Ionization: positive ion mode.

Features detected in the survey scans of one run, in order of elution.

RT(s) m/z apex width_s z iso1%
659 182.988 1.6e1 4 - -
659 595.284 4.4e1 4 - -
659 158.004 2.1e1 4 - -
659 649.200 1.6e1 4 - -
659 579.290 1.5e1 4 - -
660 775.422 2.7e1 5 - -
660 279.066 1.4e1 4 - -
660 351.147 5.2e1 4 - -
660 348.140 4.9e1 4 - -
660 1016.527 4.1e1 9 - -
660 353.138 2.5e1 3 - -
660 335.260 2.3e1 5 - -
660 233.155 1.6e1 4 - -
661 333.137 5.8e1 3 - -
661 553.426 4.4e1 4 - -
661 259.208 2.8e1 4 - -
661 184.987 2.6e1 3 - -
661 112.515 1.7e1 3 - -
662 100.508 3.2e1 31 - -
662 140.997 1.4e1 6 - -
663 112.520 1.7e1 8 - -
663 165.989 1.6e1 4 - -
664 241.889 1.9e1 12 - -
664 128.952 3.6e1 16 - -
664 145.951 1.4e1 5 - -
665 130.966 2.4e1 5 - -
665 661.373 1.6e1 7 - -
666 355.287 2.2e1 7 - -
666 367.146 1.3e1 3 - -
666 141.964 3.8e1 6 - -
666 696.410 2.6e1 4 1 46
667 701.370 3.9e1 5 - -
668 259.206 3.9e1 7 - -
668 469.128 2.6e1 3 - -
668 247.059 2.1e1 4 - -
668 648.158 1.3e1 4 - -
669 561.178 5.9e1 6 1 33
669 259.206 3.9e1 7 - -
669 186.959 3.0e1 8 - -
669 1031.495 2.0e1 3 1 37
669 532.207 1.9e1 5 - -
669 307.191 1.7e1 5 - -
669 560.181 3.5e1 3 - -
669 563.164 2.3e1 5 - -
669 229.041 2.1e1 4 - -
669 413.207 1.5e1 3 - -
670 494.321 2.8e1 7 - -
671 982.529 5.4e1 3 1 63
671 115.963 2.5e1 3 - -
671 158.004 2.3e1 9 - -
671 241.885 1.6e1 6 - -
672 113.965 4.8e1 26 - -
672 111.520 2.4e1 16 - -
672 141.960 3.1e1 3 - -
672 130.008 1.4e1 5 - -
673 139.986 3.7e1 18 - -
673 111.984 1.6e1 12 - -
674 130.968 2.5e1 20 - -
674 534.213 3.5e1 6 - -
674 577.211 2.9e1 3 - -
674 471.158 2.8e1 4 - -
674 143.962 2.2e1 19 - -
674 536.206 1.8e1 4 - -
675 997.620 6.1e1 3 - -
675 392.183 3.1e1 5 - -
675 338.281 4.7e1 6 - -
677 287.628 6.2e1 4 - -
677 278.623 3.1e1 5 - -
677 335.161 2.8e1 4 - -
677 603.235 2.5e1 7 - -
677 558.280 1.8e1 2 - -
677 525.074 1.4e1 4 - -
677 548.795 5.3e1 3 - -
677 502.323 5.0e1 4 - -
677 620.256 3.1e1 6 - -
677 289.625 3.0e1 3 - -
677 335.169 2.6e1 6 - -
677 1154.509 2.4e1 3 - -
677 622.266 2.3e1 5 - -
677 674.194 1.3e1 4 - -
678 546.785 5.3e1 4 - -
678 288.627 4.9e1 4 2 35
678 547.798 4.4e1 4 - -
678 806.959 4.3e1 3 - -
678 620.266 3.2e1 5 - -
678 1123.564 2.4e1 4 - -
678 1018.557 1.2e1 4 - -
678 1152.512 2.6e1 2 - -
678 1151.551 2.5e1 4 - -
679 562.283 5.5e1 3 - -
679 621.249 1.5e1 4 - -
679 601.268 4.6e1 6 - -
679 545.781 1.4e1 4 - -
680 128.953 3.0e1 21 - -
681 440.273 4.2e1 6 - -
681 143.958 2.6e1 5 - -
682 511.275 3.2e1 3 - -
683 568.230 6.4e1 4 - -
683 286.119 3.5e1 5 - -
683 499.327 2.3e1 4 - -
683 243.216 3.7e1 5 - -
684 696.409 3.1e1 4 - -
684 553.271 2.5e1 5 - -
684 1075.475 1.9e1 4 - -
684 732.294 1.9e1 4 - -
684 567.222 1.2e1 2 - -
684 111.521 2.6e1 23 - -
684 701.359 2.5e1 6 1 60
684 115.964 1.9e1 16 - -
684 113.016 1.8e1 3 - -
684 111.982 1.5e1 8 - -
685 100.508 3.6e1 40 - -
685 139.991 3.1e1 2 - -
685 1028.562 1.5e1 4 - -
686 275.197 2.3e1 4 - -
686 128.947 2.0e1 4 - -
686 112.519 1.2e1 10 - -
687 529.239 3.1e1 4 - -
687 577.208 2.5e1 4 - -
687 443.176 1.7e1 5 - -
687 558.165 6.7e1 4 - -
687 110.015 3.2e1 4 - -
687 1062.429 1.3e1 3 - -
688 562.183 2.4e1 5 - -
688 281.086 1.7e1 5 - -
689 229.048 6.1e1 5 - -
689 559.172 5.5e1 5 - -
689 241.199 3.2e1 3 - -
689 141.961 3.0e1 3 - -
689 337.275 5.8e1 3 - -
689 471.141 5.4e1 6 - -
689 1067.439 3.9e1 4 - -
689 1063.406 2.8e1 4 - -
689 1033.494 1.8e1 5 - -
689 1069.440 1.6e1 5 - -
690 1024.583 5.4e1 5 1 53
690 1065.417 4.8e1 5 - -
690 471.248 4.7e1 5 - -
690 560.182 4.2e1 5 - -
690 563.179 3.4e1 6 - -
690 1038.463 3.4e1 3 - -
690 534.218 3.4e1 4 - -
690 410.196 3.3e1 5 - -
690 461.279 3.3e1 4 - -
690 528.258 3.1e1 5 - -
690 1488.770 1.4e1 3 - -
690 141.984 1.2e1 3 - -
690 1025.578 3.1e1 6 - -
690 473.147 2.4e1 4 - -
690 509.277 2.3e1 4 - -
690 1035.468 2.2e1 4 - -
690 1006.545 1.3e1 3 - -
691 500.278 4.1e1 4 - -
691 302.975 2.0e1 4 - -
691 481.290 3.5e1 6 - -
691 1027.577 2.7e1 3 - -
691 1028.601 1.9e1 3 - -
692 1026.588 6.6e1 5 - -
692 508.284 5.2e1 3 - -
692 540.755 2.7e1 4 - -
692 128.952 2.2e1 5 - -
692 540.244 1.3e1 5 - -
692 1070.545 1.4e1 3 - -
693 113.013 1.5e1 9 - -
693 288.631 6.2e1 4 - -
693 619.256 4.8e1 3 - -
693 240.100 3.8e1 4 - -
693 522.132 2.8e1 3 - -
694 549.289 6.2e1 4 - -
694 521.773 4.5e1 3 - -
694 104.107 1.8e1 4 - -
694 1088.527 1.7e1 7 - -
694 572.246 1.7e1 4 - -
695 182.970 1.9e1 5 - -
695 561.255 3.8e1 5 - -
695 637.201 2.8e1 6 - -
695 117.961 1.5e1 7 - -
695 140.998 1.3e1 6 - -
696 635.203 6.7e1 5 - -
696 633.197 5.9e1 6 1 45
696 596.295 2.9e1 6 - -
696 141.957 2.9e1 6 - -
696 112.515 1.3e1 11 - -
696 601.265 2.9e1 4 - -
696 405.262 2.5e1 4 - -
697 610.236 2.8e1 4 - -
697 570.234 3.9e1 5 - -
697 534.329 3.7e1 4 - -
697 610.246 3.7e1 5 - -
697 115.968 2.6e1 6 - -
697 540.286 2.6e1 4 - -
697 1150.503 1.6e1 6 - -
698 243.214 7.3e1 3 - -
698 539.290 6.1e1 6 - -
698 545.271 4.2e1 5 - -
698 799.928 4.0e1 3 - -
698 1083.545 3.0e1 4 - -
698 929.425 1.5e1 4 - -
698 800.434 7.0e1 3 2 85
698 571.233 6.4e1 4 - -
698 801.418 4.5e1 5 - -
698 574.239 1.5e1 5 - -
698 1057.574 1.3e1 4 - -
698 494.277 1.2e1 3 - -
699 311.023 3.5e1 5 - -
699 406.180 3.0e1 4 - -
699 541.781 1.9e1 4 - -
699 492.294 2.2e1 4 - -
700 113.964 4.5e1 27 - -
701 651.215 3.5e1 5 - -
702 140.995 1.7e1 4 - -
702 313.271 1.8e1 5 - -
702 652.231 1.5e1 4 - -
703 650.199 3.0e1 7 - -
703 111.518 2.9e1 12 - -
703 652.219 1.4e1 4 - -
703 653.229 3.0e1 2 - -
704 128.951 3.1e1 12 - -
704 101.071 1.3e1 15 - -
705 158.962 5.8e1 52 - -
705 158.002 1.7e1 6 - -
705 521.334 1.6e1 4 - -
706 184.987 3.1e1 9 - -
706 261.230 1.5e1 5 - -
706 182.970 2.9e1 6 - -
706 350.154 1.5e1 4 - -
707 113.966 3.4e1 4 - -
707 478.295 3.2e1 7 - -
707 524.300 2.0e1 5 - -
707 306.278 1.6e1 7 - -
708 1103.299 2.6e1 5 2 75
708 335.147 2.3e1 4 1 26
710 139.989 4.1e1 26 - -
710 128.956 3.4e1 4 - -
710 545.375 2.4e1 4 - -
710 455.299 3.4e1 4 - -
710 184.990 3.4e1 9 - -
711 158.004 2.1e1 2 - -
712 472.252 1.4e1 3 - -
712 130.009 1.2e1 2 - -
713 182.963 2.5e1 6 - -
713 465.256 2.1e1 3 - -
713 469.144 1.9e1 2 - -
713 520.343 1.7e1 3 - -
713 140.986 1.7e1 3 - -
713 223.992 1.3e1 6 - -
714 491.261 1.3e1 4 - -
714 115.965 2.7e1 18 - -
715 560.173 1.8e1 3 - -
715 508.282 2.2e1 5 - -
715 100.012 1.6e1 18 - -
716 455.217 2.9e1 5 - -
716 486.130 1.2e1 5 - -
716 465.256 2.6e1 2 - -
716 491.141 1.7e1 4 - -
717 660.487 4.3e1 4 1 40
717 128.953 2.5e1 23 - -
717 130.967 2.2e1 10 - -
717 261.225 5.4e1 4 - -
717 415.225 4.8e1 5 - -
717 621.425 2.1e1 4 1 38
717 865.444 1.8e1 4 - -
717 487.148 1.7e1 6 - -
718 542.420 2.4e1 8 - -
718 140.995 2.2e1 6 - -
719 141.959 3.4e1 5 - -
719 137.968 1.2e1 5 - -
720 577.393 3.6e1 4 - -
720 545.383 3.2e1 6 - -
720 489.159 1.9e1 5 - -
721 529.417 5.4e1 4 - -
721 511.368 3.9e1 7 - -
721 115.966 2.5e1 3 - -
721 141.992 1.7e1 6 - -
723 130.007 1.4e1 8 - -
723 277.214 1.3e1 4 - -
723 512.410 5.0e1 6 - -
723 115.963 2.9e1 10 - -
724 469.396 3.8e1 4 - -
724 505.304 1.7e1 5 - -
724 447.316 1.5e1 3 - -
724 441.365 6.9e1 6 - -
724 381.334 4.8e1 6 - -
724 397.339 4.8e1 5 - -
724 459.331 3.2e1 8 - -
724 393.324 3.2e1 5 - -
724 113.015 1.7e1 4 - -
725 425.369 4.9e1 3 - -
725 140.990 2.2e1 6 - -
725 703.402 1.9e1 3 - -
725 359.265 1.3e1 3 - -
725 111.982 1.4e1 15 - -
726 113.965 3.7e1 11 - -
726 110.018 3.3e1 37 - -
726 182.971 2.4e1 5 - -
727 143.964 3.3e1 5 - -
727 141.957 3.2e1 13 - -
727 438.378 2.4e1 10 - -
728 139.990 5.3e1 9 - -
728 184.983 2.7e1 5 - -
728 140.998 2.6e1 7 - -
729 415.302 6.5e1 11 - -
729 394.347 4.2e1 9 1 33
729 100.010 1.4e1 4 - -
729 327.247 2.0e1 5 - -
729 144.984 1.2e1 4 - -
730 380.337 4.4e1 8 - -
730 438.367 2.7e1 5 - -
730 597.294 7.0e1 7 - -
731 371.278 5.1e1 14 - -
731 145.955 1.9e1 6 - -
731 165.989 1.7e1 5 - -
731 241.886 1.3e1 5 - -
731 349.295 5.4e1 10 - -
731 598.278 4.3e1 3 - -
731 262.146 3.9e1 6 - -
731 576.405 2.6e1 5 - -
731 161.099 2.2e1 4 - -
732 297.646 1.5e1 6 - -
732 524.789 2.9e1 4 2 101
732 991.653 2.2e1 3 - -
732 424.361 2.1e1 4 - -
732 298.148 1.8e1 6 - -
733 518.321 5.8e1 4 - -
733 499.340 5.0e1 3 - -
733 261.215 1.6e1 3 - -
733 533.383 1.4e1 5 - -
733 117.963 1.3e1 4 - -
733 112.519 2.0e1 10 - -
733 459.330 1.9e1 4 - -
734 240.098 2.7e1 6 - -
735 182.986 2.1e1 5 - -
735 263.240 1.8e1 4 - -
735 240.103 2.4e1 4 - -
735 459.323 2.1e1 7 - -
735 444.333 1.6e1 4 - -
736 415.222 3.5e1 10 - -
736 186.964 3.3e1 5 - -
736 493.309 2.8e1 4 - -
736 449.292 2.3e1 6 - -
736 412.205 3.2e1 4 - -
736 277.210 3.0e1 5 - -
736 117.960 1.4e1 7 - -
737 524.365 6.6e1 6 - -
737 412.216 1.5e1 5 - -
737 111.980 1.8e1 7 - -
738 113.964 3.9e1 5 - -
738 130.967 1.6e1 9 - -
738 243.884 1.5e1 6 - -
739 433.236 4.7e1 11 - -
739 184.987 4.3e1 12 - -
740 113.014 2.5e1 9 - -
740 113.964 3.7e1 39 - -
740 261.226 2.1e1 5 - -
741 137.967 1.8e1 7 - -
741 243.888 1.7e1 3 - -
742 115.963 2.1e1 3 - -
742 112.517 2.1e1 14 - -
744 507.269 2.9e1 3 - -
744 101.075 1.5e1 7 - -
745 113.017 2.3e1 15 - -
745 327.255 1.2e1 4 - -
745 141.960 3.8e1 8 - -
745 130.964 1.9e1 7 - -
747 600.467 1.5e1 11 - -
747 241.886 2.2e1 15 - -
748 433.232 2.2e1 8 - -
748 223.991 1.8e1 6 - -
749 556.437 2.9e1 16 - -
749 115.966 2.8e1 13 - -
749 125.969 1.3e1 5 - -
750 154.979 2.0e1 3 - -
750 482.301 1.4e1 5 - -
751 263.242 2.7e1 5 - -
751 534.356 1.4e1 5 - -
753 158.960 4.0e1 5 - -
753 184.987 4.0e1 9 - -
753 289.636 2.6e1 4 - -
754 526.417 1.6e1 4 - -
754 142.989 1.2e1 3 - -
754 429.303 1.9e1 4 - -
755 468.381 3.6e1 2 - -
755 101.076 1.2e1 4 - -
755 495.380 1.7e1 9 - -
755 424.355 1.6e1 4 - -
756 139.988 5.8e1 32 - -
756 517.366 2.8e1 9 - -
756 128.955 2.1e1 6 - -
756 223.995 2.1e1 4 - -
757 512.412 5.1e1 8 - -
757 149.023 5.0e1 5 1 14
757 301.133 1.5e1 5 - -
758 182.965 3.3e1 5 - -
758 301.146 1.8e1 4 - -
758 548.351 1.3e1 6 - -
758 101.069 1.9e1 7 - -
758 433.244 1.7e1 4 - -
758 100.010 1.3e1 4 - -
758 245.882 1.3e1 3 - -
759 117.959 1.4e1 17 - -
